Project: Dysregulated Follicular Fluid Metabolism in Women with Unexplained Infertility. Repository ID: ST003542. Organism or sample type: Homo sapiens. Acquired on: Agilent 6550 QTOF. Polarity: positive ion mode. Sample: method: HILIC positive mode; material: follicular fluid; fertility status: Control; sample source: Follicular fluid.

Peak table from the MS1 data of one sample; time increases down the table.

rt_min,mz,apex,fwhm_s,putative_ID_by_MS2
15.28,235.0596,8.0e5,547,
15.28,137.0251,9.2e4,368,
15.28,151.0403,1.4e4,364,
15.34,354.1667,6.4e4,604,
15.34,237.0585,2.7e4,547,
15.40,480.2450,1.1e4,600,
15.45,366.1666,3.3e4,526,
15.45,161.0441,1.2e4,350,
15.51,295.1296,4.1e4,496,
15.51,425.2037,2.2e4,604,
15.51,348.1554,1.3e4,619,
15.58,276.1020,1.4e4,555,
15.58,161.0600,1.3e4,378,
15.58,224.1288,9.9e3,624,
15.63,439.2183,1.4e4,604,
15.69,177.0562,1.1e5,346,
15.69,160.0479,3.7e4,353,
15.69,120.0100,1.7e4,371,
15.69,406.1525,1.1e4,521,
15.75,135.0098,1.7e5,335,
15.75,131.0144,3.0e4,353,
15.75,368.1818,2.7e4,611,
15.75,214.0916,1.3e4,563,
15.80,297.1454,7.9e4,607,
15.80,352.1870,3.8e4,608,
15.80,423.2235,3.1e4,608,
15.80,437.2028,1.5e4,578,
15.98,283.1301,1.5e5,604,
15.98,191.0718,4.1e4,485,
16.04,236.0612,7.6e4,547,
16.04,407.1924,1.7e4,619,
16.15,309.1456,2.3e4,573,
16.15,289.1189,1.6e4,611,
16.21,218.0823,1.9e4,559,
16.21,451.2198,1.3e4,597,
16.33,159.0459,3.8e5,350,
16.33,275.1031,9.5e4,555,
16.45,162.0542,9.8e3,342,
16.50,274.2719,7.9e4,35,
16.50,302.3031,3.3e4,35,
16.50,310.1611,1.6e4,200,
16.50,250.0773,1.4e4,544,
16.50,311.1615,1.1e4,619,
16.56,230.2457,3.8e4,35,
16.56,330.3339,2.4e4,28,
16.56,258.2767,1.9e4,31,
16.56,344.3129,1.3e4,31,
16.56,272.2561,9.7e3,39,
16.62,609.2764,9.1e4,76,C33H41N2O9+
16.62,284.3287,2.5e4,28,
16.62,121.0313,1.9e4,383,
16.62,286.3080,1.3e4,28,
16.62,358.3652,1.2e4,28,
16.62,326.3751,1.2e4,32,
16.62,384.3435,1.0e4,10,
16.68,338.3396,1.6e5,14,
16.68,391.2818,1.3e5,14,
16.68,149.0243,8.2e4,276,
16.68,375.0036,2.0e4,36,
16.68,413.2626,1.9e4,14,
16.73,419.3123,5.7e4,14,
16.73,377.0017,4.0e4,36,
16.73,425.2638,1.3e4,18,
16.73,488.3903,1.2e4,17,
16.79,662.4949,2.0e4,18,
16.79,375.2589,2.0e4,40,
16.79,447.3428,1.5e4,14,
16.79,327.2496,1.0e4,18,
16.86,516.4189,1.9e4,22,
16.86,758.5631,1.9e4,19,PC 34:2; C42H80NO8P [M+H]+
16.86,782.5630,1.2e4,15,
16.91,544.4523,1.4e4,15,
16.91,760.5764,9.8e3,18,
16.98,663.4496,3.1e5,19,
16.98,515.4086,2.6e4,23,
16.98,680.4745,2.5e4,19,
16.98,786.5936,1.3e4,18,
16.98,607.3859,1.1e4,19,
17.04,565.5624,9.9e4,23,
17.04,813.6774,2.2e4,19,SM 42:2;O2; C47H93N2O6P [M+H]+
17.04,787.6615,1.2e4,19,
17.04,600.5143,1.1e4,19,
17.10,593.5927,2.1e4,22,
17.10,391.1977,1.7e4,623,
17.17,250.9853,2.2e4,48,
17.17,628.5454,2.0e4,18,
17.17,573.3192,1.2e4,45,
17.23,656.5770,3.4e4,19,
17.23,815.6913,1.3e4,30,
17.23,682.5920,1.3e4,19,
17.23,601.3503,1.1e4,59,
17.29,265.1194,4.0e4,619,
17.29,684.6076,3.1e4,19,
17.29,361.0918,3.0e4,55,
17.29,405.2130,1.6e4,623,
17.29,177.1368,1.2e4,23,
17.35,320.1612,4.5e4,623,
17.35,334.1769,1.9e4,687,
17.35,710.6229,9.8e3,22,
17.42,350.1716,6.4e4,645,
17.42,336.1560,6.4e4,619,
17.42,279.1350,6.3e4,666,
17.42,712.6385,2.5e4,22,
17.42,421.2081,1.9e4,627,
17.42,305.1119,1.6e4,37,
17.42,234.0755,1.2e4,45,
17.42,738.6539,1.2e4,22,
17.48,792.7007,2.9e4,18,
17.48,766.6851,2.8e4,18,
17.48,740.6694,2.6e4,18,
17.48,364.1869,1.7e4,692,
17.48,754.6844,1.2e4,18,
17.48,778.6847,1.0e4,15,
17.54,794.7170,6.4e4,18,C49H96NO6+
17.54,820.7326,5.9e4,18,
17.54,896.7634,5.1e4,18,
17.54,768.7009,4.0e4,18,
17.54,782.7160,3.3e4,18,
17.54,806.7166,3.1e4,18,
17.54,780.7007,2.7e4,18,
17.54,846.7474,2.6e4,18,
17.54,818.7162,1.7e4,18,
17.54,832.7313,1.3e4,14,
17.54,523.4672,1.2e4,22,
17.54,870.7370,1.0e4,18,
17.60,898.7777,9.7e4,18,C57H100O6 [M+NH4]+
17.60,822.7481,8.6e4,19,
17.60,900.7935,8.0e4,19,
17.60,874.7790,7.5e4,19,C55H100O6 [M+NH4]+
17.60,848.7637,7.1e4,19,
17.60,796.7319,6.2e4,15,
17.60,808.7322,5.3e4,18,
17.60,872.7630,4.2e4,18,
17.60,810.7465,3.8e4,19,
17.60,834.7477,3.8e4,15,
17.60,551.4984,1.5e4,23,
17.60,549.4829,1.0e4,18,
17.60,860.7625,9.9e3,19,
17.66,876.7942,9.3e4,15,
17.66,850.7790,9.1e4,15,
17.66,902.8092,6.2e4,15,C57H108NO6+
17.66,824.7620,4.8e4,15,
17.66,836.7623,3.7e4,19,C52H98O6 [M+NH4]+
17.66,838.7761,1.8e4,16,
17.66,862.7775,1.6e4,15,
17.66,864.7908,1.2e4,16,
17.66,577.5138,1.2e4,19,
17.72,341.3020,1.9e4,40,
17.72,994.3218,1.9e4,16,
17.72,359.3125,1.9e4,45,
21.06,250.9864,7.2e5,22,
21.06,473.9545,1.7e5,17,
21.06,223.9748,6.8e4,17,
21.06,265.0014,6.8e4,22,
21.06,272.9677,3.9e4,17,
21.06,367.0908,2.1e4,22,
21.06,294.9492,1.2e4,22,
21.06,309.0374,1.1e4,22,
